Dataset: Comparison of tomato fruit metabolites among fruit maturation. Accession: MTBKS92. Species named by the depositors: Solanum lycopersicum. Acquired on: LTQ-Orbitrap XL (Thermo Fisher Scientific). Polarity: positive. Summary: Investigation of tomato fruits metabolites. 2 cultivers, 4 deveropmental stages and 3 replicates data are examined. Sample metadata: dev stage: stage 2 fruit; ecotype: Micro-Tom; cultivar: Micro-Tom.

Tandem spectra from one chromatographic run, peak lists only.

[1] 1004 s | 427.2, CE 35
# m/z|相対強度
314.8|100
426.9|57
184.8|47
264.6|30
408.9|23
296.7|22
202.7|20
268.8|17
295.3|11
380.5|9
277.8|7
296.0|6
409.9|6
259.8|5
240.7|4
286.8|4
390.9|4
366.7|4
216.9|3
383.0|3
368.1|3
258.8|2
391.8|2
407.5|2
308.5|2
336.6|2
247.1|2
362.1|2
397.3|2
276.9|2
283.1|2
140.7|2
355.6|2
254.9|2
423.4|2
197.8|2

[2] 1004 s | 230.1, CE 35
# m/z|相対強度
229.8|100
211.8|7
193.9|3
181.7|2

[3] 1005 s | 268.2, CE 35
# m/z|相対強度
267.9|100
250.0|1

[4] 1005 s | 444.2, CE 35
# m/z|相対強度
426.4|100
264.7|27
425.6|20
443.9|6
424.9|5
398.5|2
246.9|2
380.6|1
423.7|1

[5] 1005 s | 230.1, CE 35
# m/z|相対強度
229.8|100
211.8|7
193.8|2
181.9|2

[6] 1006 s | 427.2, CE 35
# m/z|相対強度
314.8|100
426.9|56
184.8|43
202.7|30
408.8|26
264.8|18
296.0|17
409.9|11
296.7|11
380.8|8
286.7|7
277.8|7
269.0|6
336.9|6
276.8|5
294.8|5
246.0|5
381.8|4
264.2|4
246.8|4
410.8|4
258.6|4
268.4|4
383.0|3
421.3|3
391.2|3
388.3|3
259.9|3
140.6|3
419.2|2
390.5|2
128.8|2
352.9|2
391.9|2
398.1|2
223.0|2

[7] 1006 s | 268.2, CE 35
# m/z|相対強度
267.9|100

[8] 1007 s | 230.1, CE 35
# m/z|相対強度
229.8|100
211.8|8
193.9|3
181.9|2

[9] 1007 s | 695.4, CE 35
# m/z|相対強度
695.2|100
532.2|1
531.2|1
474.1|1
678.1|1
475.1|1

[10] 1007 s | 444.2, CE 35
# m/z|相対強度
426.3|100
264.7|23
425.3|14
444.1|9
380.8|3
398.8|2
398.2|2
408.7|2
423.2|1
246.8|1

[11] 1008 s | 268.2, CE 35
# m/z|相対強度
267.9|100
250.9|1
250.0|1

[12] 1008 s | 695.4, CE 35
# m/z|相対強度
695.1|100
532.0|1
531.1|1
292.9|1
474.1|1
475.1|1

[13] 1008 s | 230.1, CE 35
# m/z|相対強度
229.7|100
211.8|7
193.9|3
181.9|2

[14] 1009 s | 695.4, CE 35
# m/z|相対強度
532.2|100
475.1|47
473.9|38
476.1|37
293.1|37
680.3|35
679.5|33
293.9|32
222.0|32
531.2|32
533.2|26
678.6|20
295.0|19
667.8|16
514.1|13
388.0|12
377.8|10
458.0|10
457.0|9
516.4|9
660.2|8
550.0|7
515.1|7
223.9|6
459.4|5
533.8|5
560.3|5
677.4|5
302.1|4
378.8|3
222.9|3
614.9|3
379.9|2
289.1|2
472.3|2
277.0|2

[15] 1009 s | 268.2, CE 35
# m/z|相対強度
267.9|100
251.0|1
250.0|1

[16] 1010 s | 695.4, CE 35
# m/z|相対強度
695.1|100
531.1|1
532.1|1
474.0|1
293.0|1

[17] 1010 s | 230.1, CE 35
# m/z|相対強度
229.7|100
211.8|8
193.9|3
181.8|2
212.9|1

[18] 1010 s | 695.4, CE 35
# m/z|相対強度
695.2|100
532.1|4
475.2|2
293.0|2
474.1|2
679.2|2
294.0|1
531.1|1
533.2|1
476.2|1
221.9|1
680.4|1
459.2|1
295.0|1
223.0|1
458.3|1

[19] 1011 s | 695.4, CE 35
# m/z|相対強度
695.2|100
531.0|1
292.9|1
532.2|1
474.0|1

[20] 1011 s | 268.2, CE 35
# m/z|相対強度
267.9|100
249.9|1
251.1|1

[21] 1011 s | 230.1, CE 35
# m/z|相対強度
229.7|100
211.8|7
193.8|3
181.8|2

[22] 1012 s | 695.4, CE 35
# m/z|相対強度
695.4|100
532.2|2
475.1|1
294.0|1
533.2|1
293.0|1
474.2|1
680.3|1
679.1|1
531.1|1
476.1|1
221.9|1
677.9|1

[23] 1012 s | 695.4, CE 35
# m/z|相対強度
695.1|100
531.3|1
474.1|1
293.0|1
475.0|1
532.2|1

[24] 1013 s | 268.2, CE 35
# m/z|相対強度
267.9|100
249.9|1
251.0|1

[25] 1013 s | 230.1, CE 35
# m/z|相対強度
229.7|100
211.8|7
193.9|3
181.9|2

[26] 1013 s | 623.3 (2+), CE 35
# m/z|相対強度
772.1|100
623.1|22
610.1|19
456.6|13
294.8|13
773.1|11
455.9|8
324.8|4
532.7|3
754.3|3
611.1|3
486.5|3
604.9|2
614.1|2
533.3|2
452.1|2
466.6|1
591.9|1
454.4|1

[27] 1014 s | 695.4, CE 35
# m/z|相対強度
695.1|100
531.0|1
532.2|1
293.0|1
474.0|1

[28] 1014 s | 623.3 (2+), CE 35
# m/z|相対強度
772.1|100
623.0|24
610.1|18
456.4|17
773.3|16
294.8|16
324.8|6
532.4|4
754.4|4
611.1|3
457.6|2
547.9|2
455.6|2
467.0|2
605.3|2
614.6|2
533.1|2
613.7|2
534.2|1
592.3|1
585.0|1
578.7|1
486.7|1

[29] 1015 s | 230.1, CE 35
# m/z|相対強度
229.8|100
211.7|8
193.9|3
181.8|2

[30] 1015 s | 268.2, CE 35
# m/z|相対強度
267.9|100
249.9|1
251.0|1

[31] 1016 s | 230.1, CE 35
# m/z|相対強度
229.8|100
211.8|8
193.9|3
181.7|2

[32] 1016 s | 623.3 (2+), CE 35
# m/z|相対強度
772.1|100
623.0|20
610.1|18
294.8|17
456.6|15
773.2|9
456.0|5
532.8|5
324.8|5
754.1|4
467.0|2
611.1|2
614.2|2
486.2|2
617.6|1
452.2|1
755.3|1
559.9|1
592.0|1

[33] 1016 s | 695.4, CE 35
# m/z|相対強度
695.1|100
531.1|1
532.1|1
293.1|1
474.0|1
475.1|1

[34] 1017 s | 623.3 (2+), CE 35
# m/z|相対強度
773.2|100
772.1|77
456.5|23
610.1|20
611.2|19
294.6|17
533.4|10
623.3|10
457.6|7
324.7|7
614.4|6
467.1|5
548.3|4
455.8|3
754.2|3
295.8|3
532.7|3
486.5|3
592.3|2
593.2|2
452.6|2
625.0|2
755.3|2
451.7|2
546.9|1
607.2|1
325.6|1

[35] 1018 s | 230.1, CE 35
# m/z|相対強度
229.8|100
211.8|8
193.8|3
181.8|2

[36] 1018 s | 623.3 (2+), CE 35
# m/z|相対強度
772.2|100
623.0|93
773.3|32
456.5|30
610.2|29
294.8|26
451.8|7
486.6|7
532.9|6
324.8|5
613.8|5
754.3|4
611.1|4
604.9|4
547.8|4
592.3|4
435.9|4
188.8|3
593.4|3
606.3|3
397.2|3
755.3|3
935.5|2
523.9|2
578.9|2
731.4|2
565.0|2
553.4|2
455.5|2
452.7|2
459.9|2
437.8|2
462.0|2
577.9|2
850.5|2
615.3|2

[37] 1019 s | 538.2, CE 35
# m/z|相対強度
502.6|100
358.7|15
340.8|14
310.9|8
322.9|5
328.9|2
520.9|1
357.9|1
340.2|1

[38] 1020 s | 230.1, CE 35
# m/z|相対強度
229.8|100
211.8|7
193.9|3
181.7|2

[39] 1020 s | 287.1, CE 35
# m/z|相対強度
286.8|100
268.8|4
269.9|1
266.9|1
226.8|1
268.1|1
228.8|1

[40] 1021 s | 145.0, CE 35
# m/z|相対強度
144.7|100
83.0|1
